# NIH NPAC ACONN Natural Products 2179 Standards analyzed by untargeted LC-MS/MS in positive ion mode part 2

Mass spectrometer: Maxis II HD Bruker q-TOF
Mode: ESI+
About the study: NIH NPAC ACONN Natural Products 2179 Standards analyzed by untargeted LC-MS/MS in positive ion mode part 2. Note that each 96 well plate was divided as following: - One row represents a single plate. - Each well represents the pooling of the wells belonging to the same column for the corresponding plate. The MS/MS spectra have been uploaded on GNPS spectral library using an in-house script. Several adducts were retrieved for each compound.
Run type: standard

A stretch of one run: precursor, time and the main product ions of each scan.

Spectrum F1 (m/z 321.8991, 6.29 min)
strong (>30%): 298.8819 270.8882 156.9462 153.9589 152.9521 137.9288
medium (5-30%): 288.8956 240.8778 228.8960 225.8570 210.8808 170.9608 122.9408 93.9573

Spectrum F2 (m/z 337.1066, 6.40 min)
strong (>30%): 337.1068
medium (5-30%): 279.1635 215.0890 199.9585 190.9094 184.9695 180.9592 172.9933 156.9897 154.9698 152.9500 148.1085 136.9579 128.9809

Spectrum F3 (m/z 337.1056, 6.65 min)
strong (>30%): 337.1065
medium (5-30%): 251.0417 190.8992 182.9453 180.9445 170.9621 164.9809 158.0102 156.9474 155.9903 154.9657 154.9466 152.9797 105.0322

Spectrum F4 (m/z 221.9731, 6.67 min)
strong (>30%): 170.9623 154.9653 152.9514 79.0205
medium (5-30%): 198.9588 180.9601 164.9612 162.9469 140.9524 132.9373 122.9395 120.9267 105.9569 102.9151

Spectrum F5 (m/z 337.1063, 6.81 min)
strong (>30%): 337.1034
medium (5-30%): 301.2462 279.0969 258.9373 232.9928 199.9630 185.9616 170.9629 162.9925 153.9555 142.9333 124.9308 105.9580 93.9593

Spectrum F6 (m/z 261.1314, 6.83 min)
strong (>30%): 261.1325
medium (5-30%): 228.8975 214.9773 194.0153 172.9601 170.9945 162.9457 156.9633 154.9485 152.9553 132.0604 124.9360 79.0223 74.9375

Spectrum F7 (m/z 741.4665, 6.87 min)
strong (>30%): 664.4662 663.4633 607.4011 551.3352 495.2732 439.2083
medium (5-30%): 665.4803 608.4022 552.3377 496.2737 440.2136 383.1451 327.0805 251.0489

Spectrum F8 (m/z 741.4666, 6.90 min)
strong (>30%): 663.4532 607.3967 551.3263 495.2623 439.1999 383.1393
medium (5-30%): 664.4594 608.4047 552.3372 496.2697 440.2112 384.1458 327.0774 251.0419

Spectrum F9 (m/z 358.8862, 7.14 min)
strong (>30%): 299.8846 298.8838 288.8962 270.8880 153.9569 152.9507 137.9268
medium (5-30%): 281.8745 280.8714 252.8752 226.8643 210.8634 170.9627 122.9426

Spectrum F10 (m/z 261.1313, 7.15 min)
strong (>30%): 261.1310
medium (5-30%): 194.0140 192.8731 189.0078 182.9413 176.0000 171.0887 170.9944 164.9623 156.9631 154.9500 152.9485 122.0626 79.0192

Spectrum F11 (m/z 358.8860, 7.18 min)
strong (>30%): 316.8955 298.8817 280.8765 270.8890 153.9580 152.9504
medium (5-30%): 299.8804 272.8851 254.8940 185.9503 170.9605 162.9967 140.9512 137.9283

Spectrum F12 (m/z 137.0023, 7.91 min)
strong (>30%): 104.0140 95.9986 95.0088 86.9930 86.0032
medium (5-30%): 125.0106 116.0057 97.0025 87.9976 77.9877 76.9973
weak (<5%): 116.9945 107.0008 87.9275

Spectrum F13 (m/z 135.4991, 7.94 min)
strong (>30%): 95.9993 95.0087 90.9475 86.9931
medium (5-30%): 108.9567 104.0124 101.9501 100.9444 97.0074 88.9659 86.0012 77.9803 72.9366 71.9281

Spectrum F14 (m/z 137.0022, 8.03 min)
strong (>30%): 104.0137 95.9984 95.0092 86.9926 86.0024
medium (5-30%): 116.0061 97.0033 77.9873 76.9959
weak (<5%): 125.0093 120.9622 107.0007 87.9951 87.9265

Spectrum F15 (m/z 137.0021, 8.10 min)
strong (>30%): 104.0151 95.9989 95.0087 86.9923 77.9867
medium (5-30%): 116.0048 107.0012 97.0044 87.9954 86.0044
weak (<5%): 105.0119 94.9721 85.9799 76.9975

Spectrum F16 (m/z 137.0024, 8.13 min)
strong (>30%): 104.0134 95.9982 95.0095 86.9923
medium (5-30%): 125.0107 116.0035 86.0038 77.9887 76.9987
weak (<5%): 109.9853 97.0040 90.9423 81.9902 71.9265

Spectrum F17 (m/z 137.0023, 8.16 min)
strong (>30%): 104.0144 95.9994 95.0090 86.9924
medium (5-30%): 125.0109 116.0062 109.9890 97.0024 87.0629 86.0022 84.9540 78.0119 77.9852 70.9806

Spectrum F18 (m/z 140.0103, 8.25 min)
strong (>30%): 119.0129 99.0029 97.0076 78.9952
medium (5-30%): 125.9716 125.9573 124.9984 124.9640 117.0138 108.9873 101.9919 96.0065 86.9923 76.9635

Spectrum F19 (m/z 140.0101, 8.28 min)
strong (>30%): 124.9632 110.0099 99.0026 97.0082 78.9966
medium (5-30%): 126.9898 125.9707 125.0004 117.0135 101.9934 88.9877 80.9922 78.9651 77.9948

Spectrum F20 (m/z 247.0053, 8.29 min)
strong (>30%): 187.0015 186.9277 171.9034 159.0068 143.9814 143.0112 140.9954
medium (5-30%): 189.9165 168.9922 168.9161 153.8982 125.9733 125.0007 108.9125

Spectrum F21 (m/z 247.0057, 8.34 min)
strong (>30%): 187.0024 186.9282 171.9062 168.9905 159.0061 143.9835 143.0112
medium (5-30%): 189.9110 168.9182 153.8922 140.9976 125.0002 108.9102 90.9028

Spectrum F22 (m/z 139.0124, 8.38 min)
strong (>30%): 97.0075
medium (5-30%): 123.9744 122.9702 120.9910 99.0059 88.9909 79.0193 78.9964
weak (<5%): 120.0241 118.0163 108.9982 106.9691 96.0079 77.9916

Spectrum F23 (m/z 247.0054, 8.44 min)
strong (>30%): 187.0012 186.9295 171.9035 159.0070 143.0118
medium (5-30%): 189.9139 171.9760 168.9908 168.9176 153.8957 143.9823 140.9950 125.0029 90.9017
